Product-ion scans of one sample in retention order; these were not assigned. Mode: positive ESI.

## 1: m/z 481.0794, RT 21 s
HIGH, > 30 % at m/z 198.9859, 301.0120, 319.0203.
MID, 5–30 % at m/z 180.9749, 216.9965, 228.9974, 240.9967, 259.0048, 282.9975.
LOW, ≤ 5 % at m/z 173.0300, 185.0301, 203.0402, 210.9851, 247.0064, 252.9958, 271.0083.

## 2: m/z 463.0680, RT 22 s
HIGH, > 30 % at m/z 198.9859, 283.0070, 301.0113, 343.0278.
MID, 5–30 % at m/z 155.0195, 161.0301, 173.0303, 180.9747, 185.0313, 216.9968, 222.0026, 228.9969, 240.9958, 245.0521, 319.0204, 328.2151, 426.1666, 450.1303, 463.0622.

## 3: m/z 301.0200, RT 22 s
HIGH, > 30 % at m/z 198.9857, 216.9964.
MID, 5–30 % at m/z 180.9748, 210.9861, 228.9968, 240.9965.
LOW, ≤ 5 % at m/z 139.0506, 155.0189, 173.0292, 191.0399, 221.0503, 258.9988.

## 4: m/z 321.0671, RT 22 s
HIGH, > 30 % at m/z 201.0245, 219.0354.
MID, 5–30 % at m/z 155.0191, 173.0295, 213.0246, 231.0355, 249.0460.
LOW, ≤ 5 % at m/z 143.0192, 237.0453, 242.0511.

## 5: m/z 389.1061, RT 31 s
HIGH, > 30 % at m/z 389.1040.
MID, 5–30 % at m/z 86.0965, 129.1025, 166.0966, 269.0659, 292.7455, 299.3194, 309.9955, 329.0830.

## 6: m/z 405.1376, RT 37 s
HIGH, > 30 % at m/z 405.1370.
MID, 5–30 % at m/z 65.0297, 86.0966, 126.9531, 173.0480, 197.2330, 261.0955, 271.0179, 289.0269, 343.1382.

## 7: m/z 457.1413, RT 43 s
HIGH, > 30 % at m/z 297.0330, 315.0421.
MID, 5–30 % at m/z 49.9995, 55.0090, 98.0410, 172.9101, 173.0885, 178.0325, 199.0637, 217.0753, 249.3155.

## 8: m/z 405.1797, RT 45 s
HIGH, > 30 % at m/z 199.0642, 217.0750, 245.0700.
MID, 5–30 % at m/z 227.0592, 235.0864, 245.0947, 263.0810, 341.1646, 359.1754.

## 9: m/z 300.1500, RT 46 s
HIGH, > 30 % at m/z 300.1499.
MID, 5–30 % at m/z 87.0444, 171.8115, 219.1233.

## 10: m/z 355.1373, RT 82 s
HIGH, > 30 % at m/z 355.1358.
MID, 5–30 % at m/z 111.9654, 250.0827, 297.2666, 302.7436, 332.1574, 337.1237, 337.1623, 343.0957.

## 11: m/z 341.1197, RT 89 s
HIGH, > 30 % at m/z 341.1191.
MID, 5–30 % at m/z 323.1469.
LOW, ≤ 5 % at m/z 85.9445, 125.8892, 230.9110, 239.0855.

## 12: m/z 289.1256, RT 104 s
HIGH, > 30 % at m/z 289.1261.
MID, 5–30 % at m/z 90.9768, 99.0441, 123.0441, 135.0447, 139.0390, 151.0392, 163.0395, 220.9349, 241.2859, 243.0176, 251.2627, 261.0292.

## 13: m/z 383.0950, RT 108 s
HIGH, > 30 % at m/z 383.0939.
MID, 5–30 % at m/z 112.0478, 178.8708, 365.1930.

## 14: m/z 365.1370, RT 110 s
HIGH, > 30 % at m/z 347.1681, 365.1365.
LOW, ≤ 5 % at m/z 136.0759, 175.8291, 313.3583.

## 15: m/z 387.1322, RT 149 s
HIGH, > 30 % at m/z 231.0544, 249.0648, 387.1329.
MID, 5–30 % at m/z 213.0437, 255.1542.

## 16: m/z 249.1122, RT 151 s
HIGH, > 30 % at m/z 249.1102.
MID, 5–30 % at m/z 109.0649, 129.0699, 131.0857, 145.1013, 159.0806, 161.0965, 171.0806, 171.1169, 173.0960, 187.0754, 189.0912, 189.1274, 191.1067, 204.0784, 231.1019, 231.1380.
LOW, ≤ 5 % at m/z 99.0442, 105.0701, 119.0857, 121.0650, 123.0804, 133.1015, 135.0804, 143.0857, 145.0649, 149.0963, 157.0650, 161.1325, 163.1118, 170.0728, 173.0598, 185.1323, 203.1429, 213.1280, 221.1169.

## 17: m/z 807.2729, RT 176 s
HIGH, > 30 % at m/z 245.0700, 263.0807.
MID, 5–30 % at m/z 81.0341, 81.1018, 91.0939, 167.9880, 227.0592, 237.0302, 257.1158, 337.2062, 389.1142, 645.2240.

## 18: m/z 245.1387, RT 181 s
HIGH, > 30 % at m/z 121.1014, 139.1119, 159.1172, 163.1120, 245.1355.
MID, 5–30 % at m/z 55.0548, 57.0341, 67.0547, 69.0339, 69.0703, 79.0545, 81.0703, 83.0493, 83.0857, 93.0700, 95.0857, 97.1013, 105.0701, 107.0492, 107.0855, 111.1169, 119.0855, 121.0648, 125.0599, 125.0963, 131.0857, 135.0802, 135.1168, 145.1012, 157.1016, 171.1170, 181.1226, 185.1323, 189.1127, 203.1075, 227.1261.

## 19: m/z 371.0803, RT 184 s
HIGH, > 30 % at m/z 197.0123, 215.0229, 267.0544, 371.0800.
MID, 5–30 % at m/z 105.0337, 150.9843, 179.0017, 212.9847, 239.0004, 265.0160, 283.0268, 285.0648.
LOW, ≤ 5 % at m/z 56.9654, 149.0595, 220.0283, 220.9895.

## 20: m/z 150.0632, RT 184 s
HIGH, > 30 % at m/z 106.0367, 150.0629.
MID, 5–30 % at m/z 105.0334.

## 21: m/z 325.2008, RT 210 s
HIGH, > 30 % at m/z 325.1983.
MID, 5–30 % at m/z 71.0495, 81.0700, 83.0493, 85.0648, 93.0701, 95.0490, 95.0856, 97.0647, 99.0441, 99.0804, 105.0699, 107.0855, 109.0650, 109.1010, 111.0804, 119.0855, 121.0646, 123.0804, 125.0962, 127.1119, 133.1013, 135.0808, 137.0962, 141.0905, 145.1010, 149.0961, 153.0909, 155.1065, 163.1112, 165.0910, 179.1069, 181.0493, 183.1014, 289.1799, 307.1890.

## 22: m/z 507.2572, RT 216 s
HIGH, > 30 % at m/z 507.2563.
MID, 5–30 % at m/z 71.0494, 81.0704, 89.0599, 95.0495, 95.0855, 99.0440, 99.0806, 105.0706, 107.0857, 109.0652, 111.0808, 119.0859, 121.1013, 123.0809, 125.0961, 127.1118, 135.0804, 137.0594, 137.0962, 141.0912, 147.1171, 149.0597, 149.0957, 153.0909, 155.1075, 163.1113, 165.0907, 217.1247, 233.1536, 235.0952, 251.1253, 263.1249, 307.1521, 335.1839, 351.1790.

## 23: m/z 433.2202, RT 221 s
HIGH, > 30 % at m/z 433.2170.
MID, 5–30 % at m/z 95.0491, 95.0856, 99.0443, 107.0857, 109.0649, 109.1014, 121.1013, 123.0445, 125.0963, 127.0751, 135.0805, 151.1123, 161.0963, 165.0910, 170.1182, 171.1204, 175.1118, 181.0501, 415.2499.
LOW, ≤ 5 % at m/z 81.0701, 85.0652, 93.0702, 119.0858, 121.0649, 123.0806, 133.1013, 147.1170, 149.0963, 153.0906, 163.1124, 167.0707, 183.1027, 203.1072, 205.1228, 375.2151.

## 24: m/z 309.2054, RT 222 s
HIGH, > 30 % at m/z 99.0442, 205.1225, 223.1332, 291.1956, 309.2036.
MID, 5–30 % at m/z 69.0339, 71.0495, 107.0857, 109.0650, 121.1014, 123.0805, 127.1118, 137.0962, 145.1014, 155.1068, 163.1120, 187.1118, 193.1225, 273.1853.
LOW, ≤ 5 % at m/z 81.0702, 93.0700, 95.0493, 95.0857, 97.0651, 99.0806, 105.0337, 109.1015, 119.0855, 125.0597, 125.0962, 135.0806, 139.0750, 147.0803, 151.1124, 159.1173, 165.0917.

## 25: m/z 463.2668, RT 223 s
HIGH, > 30 % at m/z 59.0498, 69.0339, 71.0496, 93.0699, 95.0491, 95.0856, 97.0651, 99.0443, 105.0699, 107.0858, 111.0805, 125.0599, 125.0960, 127.1117, 133.0651, 133.1011, 137.0966, 149.0959, 151.1114, 153.0914, 155.1079, 157.1013, 159.1175, 163.1120, 167.1070, 183.1016, 191.1069, 197.0120, 207.1024, 209.1178, 243.0929, 293.1750, 307.1539, 311.0571, 347.1463, 347.1838.

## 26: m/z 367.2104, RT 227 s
HIGH, > 30 % at m/z 367.2097.
MID, 5–30 % at m/z 71.0496, 81.0703, 93.0700, 95.0856, 97.0649, 99.0444, 99.0804, 107.0857, 109.0652, 109.1014, 111.0807, 119.0858, 121.1013, 123.0807, 125.0963, 127.1118, 133.1014, 135.0809, 137.0962, 139.0754, 147.1171, 153.0914, 155.1067, 163.1118, 179.1067, 249.1468, 275.2010, 335.0909, 349.1993, 349.2382.
LOW, ≤ 5 % at m/z 85.0650, 95.0494, 141.0911, 149.0962, 167.1068.

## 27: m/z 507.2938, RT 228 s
HIGH, > 30 % at m/z 71.0495, 81.0704, 89.0602, 93.0701, 95.0493, 95.0858, 97.0650, 99.0443, 99.0805, 105.0701, 107.0854, 109.0651, 109.1014, 119.0860, 121.0652, 121.1015, 125.0963, 127.1120, 131.0855, 133.1017, 135.0807, 141.0912, 143.1071, 145.1017, 147.1170, 149.0968, 151.1124, 153.0916, 155.1075, 161.0960, 163.1124, 165.0906, 175.1127, 217.1598, 251.1256, 261.1108.

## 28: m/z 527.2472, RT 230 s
HIGH, > 30 % at m/z 527.2439.
MID, 5–30 % at m/z 59.0497, 71.0495, 81.0701, 83.0491, 85.0647, 89.0600, 95.0493, 95.0854, 99.0440, 107.0857, 111.0807, 121.1015, 123.0812, 125.0577, 125.0965, 127.1119, 133.0859, 133.1021, 151.1113, 153.0906, 163.1113, 301.9359.
LOW, ≤ 5 % at m/z 93.0704, 121.0646, 183.1013, 189.2329, 251.9815, 255.9000, 260.7799, 444.9246, 471.9263.

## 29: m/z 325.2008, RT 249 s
HIGH, > 30 % at m/z 95.0857, 325.1984.
MID, 5–30 % at m/z 55.0549, 67.0548, 69.0704, 71.0497, 71.0859, 81.0702, 83.0858, 93.0700, 95.0490, 97.0650, 99.0442, 99.0806, 105.0700, 107.0491, 107.0856, 109.1013, 111.0808, 119.0859, 121.1013, 123.0806, 125.0963, 133.1013, 135.0808, 135.1172, 137.0965, 139.0754, 145.1017, 149.0965, 151.1126, 155.1073, 161.0964, 163.1126, 289.1802, 307.1910.

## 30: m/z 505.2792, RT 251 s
HIGH, > 30 % at m/z 69.0340, 71.0496, 81.0703, 93.0703, 95.0492, 95.0857, 97.0648, 97.1015, 99.0808, 107.0858, 109.0650, 109.1015, 119.0858, 121.1014, 123.0810, 125.0969, 127.1119, 133.1016, 135.0806, 137.0961, 145.1016, 149.0585, 149.0965, 153.0912, 155.1072, 161.0963, 163.1120, 173.1329, 175.1124, 227.1288, 249.1115, 469.3321.
MID, 5–30 % at m/z 131.0855, 143.1067, 147.1170, 221.1543.

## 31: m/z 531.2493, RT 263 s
HIGH, > 30 % at m/z 219.0545, 303.1118, 321.1222.
MID, 5–30 % at m/z 189.0434, 201.0434, 207.0541, 237.0647, 275.1175, 285.1011, 401.1126, 429.1813, 457.1754.
LOW, ≤ 5 % at m/z 81.0703, 119.0854, 149.0961, 225.0657, 242.0706, 326.1289.

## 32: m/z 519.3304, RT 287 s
HIGH, > 30 % at m/z 519.3375.
MID, 5–30 % at m/z 67.0547, 69.0340, 69.0702, 71.0495, 81.0700, 93.0702, 95.0495, 95.0856, 105.0702, 107.0858, 109.0649, 109.1014, 119.0857, 121.1006, 123.0425, 123.0806, 123.1174, 125.0964, 127.1124, 131.0862, 133.1020, 135.1171, 149.0962, 151.1117, 155.1078, 159.1169, 163.1123, 165.0905, 165.1281, 177.0918, 183.1018, 205.1222, 363.2177, 377.2315, 403.2492.

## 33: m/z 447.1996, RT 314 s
HIGH, > 30 % at m/z 401.1677, 419.1778.
MID, 5–30 % at m/z 95.0854, 365.1462, 383.1575, 437.1893, 442.1931.
LOW, ≤ 5 % at m/z 81.0700, 93.0701, 107.0856, 121.1012, 125.0964, 133.1014, 424.1850.

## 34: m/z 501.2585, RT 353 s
HIGH, > 30 % at m/z 501.2603.
MID, 5–30 % at m/z 215.0446, 371.1239, 399.1910, 427.1855, 445.1964.
LOW, ≤ 5 % at m/z 57.0704, 71.0861, 158.9822, 269.0561, 271.0714, 287.0659, 289.0829, 297.0500, 315.0616, 327.1339, 343.1285, 345.1447, 389.1361, 401.2074, 443.3339.

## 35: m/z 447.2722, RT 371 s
HIGH, > 30 % at m/z 57.0706, 69.0700, 71.0858, 81.0702, 89.0597, 93.0699, 95.0859, 97.0654, 97.1013, 105.0702, 107.0856, 109.1013, 115.0741, 121.1005, 135.1168, 149.1331, 153.0914, 163.1492, 175.1487, 191.9935, 346.3909, 352.9272, 355.3006, 376.3774, 386.1898, 429.3763.

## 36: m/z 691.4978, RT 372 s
HIGH, > 30 % at m/z 691.4980.
MID, 5–30 % at m/z 50.9215, 51.9341, 57.0704, 67.0548, 71.0859, 121.8634, 184.0733.

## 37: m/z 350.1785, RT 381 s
HIGH, > 30 % at m/z 238.1082, 309.1512, 327.1620.
MID, 5–30 % at m/z 70.9583, 72.9375, 90.9478, 151.0205, 166.1229, 194.1178, 215.0364, 220.0971, 294.1704, 307.1374.
LOW, ≤ 5 % at m/z 96.0206, 116.9636, 130.9791, 164.9993, 165.0367, 179.0520, 199.0052, 219.0839, 305.1231.

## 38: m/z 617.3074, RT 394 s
HIGH, > 30 % at m/z 179.0680, 259.0345, 269.1364, 315.0977, 389.1711, 617.3065.
MID, 5–30 % at m/z 167.0684, 177.0294, 195.0631, 275.0292, 287.1018, 319.1893, 331.0927, 333.1092, 351.1406, 488.3542, 515.2353, 543.2349, 561.2415, 595.0654.
LOW, ≤ 5 % at m/z 75.0132.

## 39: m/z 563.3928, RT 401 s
HIGH, > 30 % at m/z 207.1359.
MID, 5–30 % at m/z 124.0501, 165.0889, 207.1011, 249.1465, 251.1269, 266.1503, 267.1575, 337.2346.

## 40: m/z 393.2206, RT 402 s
HIGH, > 30 % at m/z 329.1779, 347.1888.
MID, 5–30 % at m/z 155.0105, 307.1360, 309.1515, 311.1675, 325.1461, 327.1625, 352.1921, 365.2007.
LOW, ≤ 5 % at m/z 57.0705, 71.0859, 81.0703, 95.0859, 107.0856, 157.1013.

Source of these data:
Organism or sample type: Homo sapiens
Mass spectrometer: Q Exactive
Material: saliva swab
Extract: methanol-water (4:1)
Time: day 3
Clinical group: Staphylococcus aureus device infection
Method: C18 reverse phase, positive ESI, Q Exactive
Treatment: bacteriophage therapy with antibiotics
Title: Bacteriophage
